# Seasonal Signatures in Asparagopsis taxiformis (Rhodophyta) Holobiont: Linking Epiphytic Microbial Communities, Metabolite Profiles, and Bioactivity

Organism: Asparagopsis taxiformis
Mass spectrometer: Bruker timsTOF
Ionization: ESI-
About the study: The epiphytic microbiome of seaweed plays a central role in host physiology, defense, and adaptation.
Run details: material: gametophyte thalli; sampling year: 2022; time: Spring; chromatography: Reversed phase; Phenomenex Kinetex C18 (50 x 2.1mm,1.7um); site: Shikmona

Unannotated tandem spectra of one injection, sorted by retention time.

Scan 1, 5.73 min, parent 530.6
126.9 = 45;
248.8 = 13;
249.8 = 8;
250.8 = 100;
252.7 = 29;
372.7 = 12

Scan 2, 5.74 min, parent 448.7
126.9 = 100;
158.8 = 9;
160.8 = 6;
162.8 = 5;
372.7 = 4

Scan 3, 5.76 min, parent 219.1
174.8 = 22;
219.1 = 100

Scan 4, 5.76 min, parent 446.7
126.9 = 100;
158.8 = 2

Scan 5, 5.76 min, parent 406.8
126.9 = 100

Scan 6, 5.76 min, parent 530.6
126.9 = 37;
248.8 = 21;
250.8 = 100;
252.7 = 8;
252.8 = 38

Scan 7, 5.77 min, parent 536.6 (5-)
113.0 = 9;
126.9 = 35;
213.1 = 9;
252.8 = 14;
254.7 = 37;
380.7 = 10;
456.7 = 16;
462.8 = 19;
463.8 = 15;
464.8 = 40;
466.8 = 36;
534.6 = 10;
534.8 = 36;
536.6 = 25;
536.8 = 100;
538.6 = 43;
538.8 = 10;
538.8 = 52

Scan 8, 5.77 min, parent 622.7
114.0 = 5;
115.0 = 20;
126.9 = 100;
194.9 = 2;
200.0 = 3;
206.9 = 2;
234.9 = 4;
277.9 = 3;
278.9 = 5;
279.9 = 2;
290.8 = 43;
292.8 = 19;
334.8 = 2;
405.8 = 21;
406.8 = 68;
407.8 = 9;
408.8 = 22

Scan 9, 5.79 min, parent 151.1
150.1 = 100

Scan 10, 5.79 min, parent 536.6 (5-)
126.9 = 58;
252.8 = 10;
456.7 = 12;
458.6 = 11;
458.7 = 12;
462.8 = 13;
463.8 = 16;
464.8 = 32;
465.8 = 24;
466.8 = 20;
533.8 = 12;
534.8 = 32;
536.6 = 13;
536.8 = 100;
538.6 = 35;
538.8 = 50;
539.1 = 12;
539.8 = 19

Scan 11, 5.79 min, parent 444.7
126.9 = 100

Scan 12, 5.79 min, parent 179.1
178.8 = 100

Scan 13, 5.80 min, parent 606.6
115.0 = 16;
126.9 = 100;
187.0 = 25;
234.9 = 45;
235.9 = 19;
236.9 = 55;
278.9 = 26;
278.9 = 18;
279.9 = 17;
280.9 = 25;
357.8 = 44;
358.8 = 21;
359.8 = 72;
361.8 = 28;
478.7 = 18;
479.7 = 35;
480.1 = 12;
481.7 = 21

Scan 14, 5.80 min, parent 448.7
126.9 = 100;
160.8 = 3

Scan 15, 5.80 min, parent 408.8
126.9 = 100;
348.2 = 54

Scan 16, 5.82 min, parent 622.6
114.0 = 5;
115.0 = 14;
126.9 = 100;
200.0 = 3;
206.9 = 3;
234.9 = 3;
242.9 = 2;
278.9 = 4;
278.9 = 3;
279.9 = 4;
280.9 = 3;
290.8 = 39;
292.8 = 11;
334.8 = 3;
405.8 = 24;
406.8 = 65;
407.8 = 9;
408.8 = 18

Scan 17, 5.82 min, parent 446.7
126.9 = 100

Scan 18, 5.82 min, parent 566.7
126.9 = 100;
136.9 = 35;
322.9 = 35;
374.7 = 36

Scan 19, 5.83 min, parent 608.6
114.0 = 19;
115.0 = 41;
126.9 = 64;
187.0 = 41;
234.9 = 44;
236.9 = 31;
278.9 = 23;
279.9 = 16;
280.9 = 100;
314.8 = 17;
316.8 = 19;
318.8 = 21;
358.8 = 16;
359.8 = 97;
361.8 = 52;
479.7 = 16;
481.7 = 70;
482.7 = 16

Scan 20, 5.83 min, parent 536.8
126.9 = 86;
228.8 = 30;
272.8 = 25;
350.8 = 28;
463.8 = 28;
464.8 = 25;
464.8 = 100;
465.8 = 26;
466.8 = 39

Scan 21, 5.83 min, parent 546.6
126.9 = 100

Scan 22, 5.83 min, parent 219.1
219.1 = 100

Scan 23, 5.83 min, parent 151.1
149.1 = 100

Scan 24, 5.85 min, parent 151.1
149.1 = 100

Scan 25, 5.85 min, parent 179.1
178.8 = 100

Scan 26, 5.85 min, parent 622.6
114.0 = 4;
115.0 = 12;
126.9 = 100;
200.0 = 5;
201.0 = 2;
277.9 = 2;
278.9 = 8;
290.8 = 41;
292.8 = 11;
405.8 = 19;
406.8 = 62;
407.8 = 12;
408.8 = 16

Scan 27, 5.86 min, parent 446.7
126.9 = 100

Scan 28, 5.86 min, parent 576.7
115.0 = 76;
116.9 = 11;
126.9 = 44;
216.9 = 10;
231.6 = 10;
235.9 = 11;
236.9 = 16;
262.9 = 24;
264.9 = 10;
269.8 = 13;
270.8 = 38;
272.8 = 17;
312.8 = 12;
313.8 = 22;
314.8 = 100;
316.8 = 15;
396.7 = 15;
406.8 = 11

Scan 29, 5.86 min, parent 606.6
115.0 = 32;
126.9 = 98;
187.0 = 40;
233.9 = 42;
234.9 = 32;
235.9 = 15;
236.9 = 46;
278.9 = 57;
279.9 = 19;
280.9 = 32;
356.8 = 29;
357.8 = 34;
358.8 = 39;
359.8 = 100;
361.8 = 14;
477.7 = 16;
479.7 = 20;
481.7 = 32

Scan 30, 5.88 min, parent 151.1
147.1 = 97;
149.1 = 100

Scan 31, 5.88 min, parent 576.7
113.0 = 21;
114.0 = 27;
115.0 = 100;
126.9 = 36;
262.9 = 16;
270.8 = 29;
272.8 = 15;
312.8 = 15;
313.8 = 21;
314.8 = 43;
315.8 = 12;
316.8 = 30;
396.7 = 11

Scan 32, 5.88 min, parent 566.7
126.9 = 100;
376.8 = 31

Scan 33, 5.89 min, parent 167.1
167.1 = 100

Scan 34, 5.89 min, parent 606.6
115.0 = 26;
126.9 = 100;
186.0 = 22;
187.0 = 47;
216.8 = 14;
233.9 = 18;
234.9 = 41;
236.9 = 31;
278.9 = 41;
280.9 = 15;
357.8 = 27;
359.8 = 84;
361.8 = 24;
478.7 = 17;
479.7 = 23;
480.7 = 18;
481.7 = 27;
606.6 = 15

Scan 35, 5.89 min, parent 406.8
126.9 = 100

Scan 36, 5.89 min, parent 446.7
126.9 = 100

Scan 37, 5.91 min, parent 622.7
114.0 = 6;
115.0 = 21;
126.9 = 100;
199.0 = 2;
201.0 = 4;
206.9 = 5;
234.9 = 2;
277.9 = 4;
278.9 = 10;
279.9 = 6;
280.9 = 2;
290.8 = 52;
292.8 = 13;
334.8 = 4;
405.8 = 26;
406.8 = 90;
407.8 = 15;
408.8 = 34

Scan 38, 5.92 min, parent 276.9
126.9 = 100;
276.9 = 33

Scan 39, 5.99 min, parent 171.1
171.1 = 100

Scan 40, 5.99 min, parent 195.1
195.1 = 100

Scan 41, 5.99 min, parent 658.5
126.9 = 91;
162.6 = 46;
658.5 = 100

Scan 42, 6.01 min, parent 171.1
171.1 = 100

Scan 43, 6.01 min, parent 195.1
167.1 = 100

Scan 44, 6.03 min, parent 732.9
126.9 = 100

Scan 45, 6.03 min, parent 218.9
126.9 = 100;
218.9 = 15

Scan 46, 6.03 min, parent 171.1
171.1 = 100

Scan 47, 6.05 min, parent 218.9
126.9 = 100;
218.9 = 18

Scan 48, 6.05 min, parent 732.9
126.9 = 100

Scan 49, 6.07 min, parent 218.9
126.9 = 100;
218.9 = 17;
219.1 = 4

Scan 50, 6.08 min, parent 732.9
126.9 = 100

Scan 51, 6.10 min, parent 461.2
126.9 = 100;
313.2 = 36;
327.2 = 42;
341.2 = 80;
351.2 = 40;
352.2 = 45;
371.2 = 84;
383.2 = 60;
399.2 = 54;
400.2 = 36;
443.2 = 65;
444.2 = 57

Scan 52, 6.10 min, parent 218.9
126.9 = 100;
174.8 = 2;
218.9 = 11

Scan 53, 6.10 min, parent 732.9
126.9 = 100

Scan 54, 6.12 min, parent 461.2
126.9 = 100;
151.0 = 48;
309.2 = 30;
327.2 = 80;
335.2 = 40;
351.2 = 35;
352.2 = 33;
353.2 = 31;
354.2 = 38;
369.2 = 42;
381.2 = 52;
399.2 = 56;
443.2 = 77

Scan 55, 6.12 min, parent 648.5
126.9 = 100;
238.1 = 25;
252.8 = 29;
254.8 = 32;
286.7 = 27;
314.8 = 30;
316.8 = 47;
394.7 = 42;
396.7 = 24;
488.6 = 44

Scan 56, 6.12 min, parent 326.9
172.8 = 100

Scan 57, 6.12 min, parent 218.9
126.9 = 100;
174.8 = 5;
218.9 = 12

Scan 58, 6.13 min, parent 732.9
126.9 = 100

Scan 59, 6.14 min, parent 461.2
126.9 = 68;
307.2 = 24;
309.2 = 25;
327.2 = 30;
328.2 = 17;
335.2 = 25;
337.2 = 23;
351.2 = 75;
353.2 = 40;
355.2 = 31;
369.2 = 26;
371.2 = 29;
381.2 = 69;
383.2 = 32;
399.2 = 100;
443.2 = 69;
444.2 = 23;
461.2 = 18

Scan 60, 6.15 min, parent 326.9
160.8 = 100

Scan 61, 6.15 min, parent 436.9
126.9 = 100;
233.0 = 31

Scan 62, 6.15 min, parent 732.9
126.9 = 100

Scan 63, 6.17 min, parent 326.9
288.9 = 100

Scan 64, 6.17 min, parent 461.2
135.0 = 21;
311.2 = 18;
313.2 = 17;
327.2 = 37;
351.2 = 99;
352.2 = 25;
353.2 = 38;
369.2 = 24;
371.2 = 32;
381.2 = 33;
383.2 = 35;
384.2 = 18;
399.2 = 100;
400.2 = 29;
415.2 = 17;
443.2 = 44;
444.2 = 21;
461.2 = 31

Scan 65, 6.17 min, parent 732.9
126.9 = 100

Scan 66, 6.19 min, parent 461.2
126.9 = 24;
271.2 = 26;
295.2 = 31;
325.2 = 28;
327.2 = 54;
351.2 = 94;
352.2 = 34;
353.2 = 54;
369.2 = 29;
371.2 = 69;
381.2 = 56;
382.2 = 29;
383.2 = 58;
399.2 = 100;
415.2 = 27;
443.2 = 95;
444.2 = 67;
461.2 = 38

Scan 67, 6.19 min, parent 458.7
286.2 = 31;
311.2 = 40;
327.2 = 34;
351.2 = 46;
369.2 = 34;
376.9 = 42;
399.2 = 100;
443.2 = 69

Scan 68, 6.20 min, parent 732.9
126.9 = 100

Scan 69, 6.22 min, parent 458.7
126.9 = 53;
145.0 = 53;
309.2 = 41;
351.2 = 46;
353.2 = 62;
371.2 = 44;
381.2 = 48;
399.2 = 36;
399.2 = 100;
425.2 = 54;
443.2 = 82

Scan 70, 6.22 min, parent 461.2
126.9 = 20;
151.0 = 23;
327.2 = 19;
337.2 = 18;
351.2 = 71;
352.2 = 32;
353.2 = 31;
369.2 = 31;
371.2 = 29;
381.2 = 18;
383.2 = 18;
389.2 = 24;
399.2 = 100;
400.2 = 21;
425.2 = 28;
443.2 = 97;
444.2 = 20;
461.2 = 28

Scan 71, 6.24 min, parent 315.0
237.1 = 47;
315.2 = 51;
315.3 = 100

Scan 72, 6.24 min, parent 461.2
126.9 = 26;
299.2 = 14;
313.2 = 20;
327.2 = 27;
337.2 = 16;
345.2 = 13;
351.2 = 50;
353.2 = 40;
369.2 = 14;
369.2 = 25;
371.2 = 18;
381.2 = 34;
383.2 = 22;
399.2 = 76;
400.2 = 29;
443.2 = 100;
444.2 = 26;
461.2 = 34

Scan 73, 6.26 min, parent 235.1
177.1 = 90;
235.1 = 100

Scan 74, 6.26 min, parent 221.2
149.1 = 66;
221.2 = 100
